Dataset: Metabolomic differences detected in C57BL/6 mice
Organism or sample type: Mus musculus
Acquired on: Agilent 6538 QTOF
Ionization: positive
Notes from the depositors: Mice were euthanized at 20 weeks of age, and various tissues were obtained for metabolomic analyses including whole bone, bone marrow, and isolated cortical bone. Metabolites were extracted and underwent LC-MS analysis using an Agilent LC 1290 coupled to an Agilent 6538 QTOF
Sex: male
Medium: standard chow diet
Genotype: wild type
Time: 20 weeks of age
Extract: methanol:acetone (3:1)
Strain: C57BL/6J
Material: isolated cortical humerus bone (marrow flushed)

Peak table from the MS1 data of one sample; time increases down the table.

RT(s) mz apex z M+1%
1397 126.973 2.1e3 - -
1397 1158.705 1.4e3 - -
1398 828.802 5.9e3 - -
1398 880.818 3.5e3 1 23
1398 734.802 2.4e3 - -
1398 1074.742 2.1e3 - -
1398 1059.778 1.7e3 - -
1398 1058.773 1.6e3 - -
1398 1142.731 1.6e3 - -
1398 413.282 1.4e3 - -
1398 267.113 1.4e3 - -
1398 616.804 1.3e3 - -
1399 352.890 6.9e3 - -
1399 812.830 3.2e3 - -
1399 558.852 2.6e3 - -
1399 394.876 2.1e3 - -
1399 1033.768 1.5e3 - -
1399 333.144 1.4e3 - -
1399 463.296 1.3e3 - -
1401 692.827 7.8e3 1 25
1401 938.769 3.1e3 - -
1401 922.801 2.1e3 - -
1401 410.847 1.6e3 - -
1401 1076.771 1.5e3 - -
1401 956.747 1.4e3 - -
1401 641.825 1.3e3 - -
1401 677.859 1.3e3 - -
1402 336.925 7.7e3 - -
1402 744.839 5.9e3 1 18
1402 948.804 2.6e3 - -
1402 1016.790 2.6e3 - -
1402 462.862 2.4e3 - -
1402 1236.718 2.3e3 - -
1402 213.139 2.3e3 - -
1402 610.902 1.8e3 - -
1402 746.881 1.6e3 - -
1402 1126.763 1.5e3 - -
1402 432.911 1.4e3 - -
1404 437.190 4.0e3 - -
1404 762.809 3.5e3 - -
1404 490.861 3.4e3 - -
1404 431.913 2.8e3 - -
1404 354.892 2.8e3 - -
1404 1168.734 2.3e3 - -
1404 830.796 2.3e3 - -
1404 786.835 2.1e3 - -
1404 966.775 2.0e3 - -
1404 1022.732 1.9e3 - -
1404 1382.722 1.6e3 - -
1404 678.901 1.5e3 - -
1405 676.854 7.1e3 - -
1405 120.983 6.9e3 - -
1405 896.786 5.4e3 - -
1405 1006.758 2.3e3 - -
1405 1152.759 2.1e3 - -
1405 804.829 1.7e3 - -
1405 149.110 1.7e3 - -
1405 1008.781 1.5e3 - -
1405 1111.778 1.3e3 - -
1405 1210.718 1.3e3 - -
1405 1372.693 1.3e3 - -
1406 974.801 6.7e3 - -
1406 1178.760 3.2e3 - -
1406 1100.747 3.1e3 1 40
1406 282.277 2.1e3 - -
1406 269.985 2.1e3 - -
1406 839.831 2.1e3 - -
1406 777.799 1.6e3 - -
1406 1127.763 1.5e3 - -
1406 1331.722 1.3e3 - -
1408 760.812 6.9e3 - -
1408 624.837 6.9e3 - -
1408 1042.789 5.2e3 1 29
1408 744.848 5.1e3 - -
1408 694.824 2.9e3 - -
1408 898.784 2.4e3 - -
1408 610.910 1.7e3 - -
1408 242.277 1.6e3 - -
1408 203.061 1.6e3 - -
1408 447.283 1.5e3 - -
1408 772.841 1.4e3 - -
1408 1090.717 1.4e3 - -
1408 1144.755 1.4e3 - -
1408 800.848 1.3e3 - -
1409 488.867 7.0e3 - -
1409 1110.774 4.4e3 - -
1409 964.774 4.4e3 - -
1409 1032.760 3.5e3 - -
1409 703.855 2.6e3 1 42
1409 1084.780 2.1e3 - -
1409 319.145 1.9e3 - -
1409 499.894 1.8e3 - -
1409 1034.760 1.6e3 - -
1409 950.838 1.4e3 - -
1409 1195.754 1.4e3 - -
1409 177.010 1.3e3 - -
1410 296.289 2.8e3 - -
1410 1314.732 2.0e3 - -
1410 990.788 2.0e3 - -
1410 732.862 1.7e3 - -
1410 1304.705 1.6e3 - -
1410 720.879 1.4e3 - -
1412 718.835 2.0e3 - -
1412 709.810 1.5e3 - -
1413 907.816 1.7e3 1 82
1413 616.813 1.3e3 - -
1414 267.113 1.3e3 - -
1416 540.878 7.3e3 - -
1416 163.130 1.9e3 - -
1416 635.874 1.6e3 - -
1416 499.901 1.5e3 - -
1419 149.115 1.5e3 - -
1420 872.820 1.9e3 - -
1420 771.845 1.8e3 - -
1420 291.110 1.7e3 - -
1420 410.847 1.4e3 - -
1421 213.139 1.9e3 - -
1421 368.417 1.9e3 - -
1421 337.097 1.6e3 - -
1421 172.089 1.6e3 - -
1421 1004.808 1.4e3 - -
1423 404.905 5.3e3 - -
1423 1246.747 2.9e3 - -
1423 490.861 1.8e3 - -
1423 499.894 1.6e3 - -
1423 664.874 1.5e3 - -
1423 641.833 1.5e3 - -
1423 975.805 1.4e3 - -
1424 870.767 2.0e3 - -
1424 818.770 1.9e3 - -
1424 169.163 1.8e3 - -
1424 300.983 1.4e3 - -
1424 365.127 1.4e3 - -
1425 399.305 1.8e3 - -
1425 528.902 1.7e3 - -
1425 708.800 1.4e3 - -
1427 228.949 1.7e3 - -
1427 582.856 1.5e3 - -
1428 540.887 5.7e3 - -
1428 116.106 2.6e3 - -
1428 1018.825 1.3e3 - -
1429 231.053 2.5e3 - -
1429 814.864 1.4e3 - -
1431 437.183 3.8e3 - -
1431 447.894 3.3e3 - -
1431 116.102 2.2e3 - -
1431 168.151 2.0e3 - -
1431 802.788 1.8e3 - -
1432 786.826 2.0e3 - -
1432 870.783 2.0e3 - -
1433 162.996 5.6e3 - -
1433 104.958 4.9e3 - -
1433 800.848 1.8e3 - -
1433 776.790 1.3e3 - -
1435 177.144 1.3e3 - -
1435 499.901 1.3e3 - -
1436 291.116 2.1e3 - -
1436 453.164 2.0e3 - -
1436 802.778 1.6e3 - -
1436 840.833 1.3e3 - -
1438 298.965 3.5e3 - -
1438 252.965 2.0e3 - -
1438 165.139 1.5e3 - -
1438 438.187 1.5e3 - -
1438 678.892 1.3e3 - -
1439 259.114 1.5e3 - -
1439 333.150 1.4e3 - -
1439 447.283 1.3e3 - -
1440 369.252 2.0e3 - -
1443 106.952 2.4e3 - -
1443 274.058 1.6e3 - -
1443 355.141 1.5e3 - -
1443 1236.721 1.3e3 - -
1443 132.075 1.3e3 - -
1443 437.867 1.3e3 - -
1444 626.838 2.2e3 - -
1444 213.139 1.9e3 - -
1444 610.902 1.7e3 - -
1446 269.985 2.5e3 - -
1446 240.230 2.0e3 - -
1446 282.277 1.8e3 - -
1446 814.864 1.6e3 - -
1446 392.930 1.6e3 - -
1447 437.190 2.9e3 - -
1447 282.271 2.1e3 - -
1450 217.097 7.7e3 - -
1450 126.969 3.3e3 - -
1450 306.931 1.3e3 - -
1453 298.971 3.7e3 - -
1453 273.160 1.5e3 - -
1453 315.187 1.4e3 - -
1454 162.992 7.0e3 - -
1454 231.058 2.9e3 - -
1454 215.139 2.1e3 - -
1454 870.783 1.5e3 - -
1454 528.910 1.4e3 - -
1457 802.778 1.5e3 - -
1457 610.910 1.5e3 - -
1457 303.135 1.3e3 - -
1457 385.287 1.3e3 - -
1458 291.110 2.0e3 - -
1458 300.983 1.3e3 - -
1459 540.887 3.6e3 - -
1459 213.144 2.0e3 - -
1459 240.171 1.5e3 - -
1459 447.283 1.3e3 - -
1461 163.125 2.3e3 - -
1462 369.258 2.0e3 - -
1462 203.061 1.8e3 - -
1463 298.965 4.1e3 - -
1463 106.955 2.0e3 - -
1466 162.996 5.8e3 - -
1466 116.102 2.0e3 - -
1466 189.010 1.3e3 - -
1468 213.139 1.6e3 - -
1469 702.859 8.0e3 - -
1469 163.130 1.6e3 - -
1470 404.905 2.5e3 - -
1470 259.114 1.9e3 - -
1470 368.423 1.4e3 - -
1472 291.116 2.0e3 - -
1472 610.902 1.3e3 - -
1473 215.119 1.8e3 - -
1473 340.034 1.4e3 - -
1474 217.103 7.9e3 - -
1474 315.187 1.5e3 - -
1474 650.843 1.3e3 - -
1477 252.965 1.8e3 - -
1477 273.160 1.5e3 - -
1477 203.061 1.5e3 - -
1477 502.931 1.4e3 - -
1483 268.257 1.7e3 - -
1483 149.110 1.6e3 - -
1484 116.106 2.0e3 - -
1487 158.018 1.4e3 - -
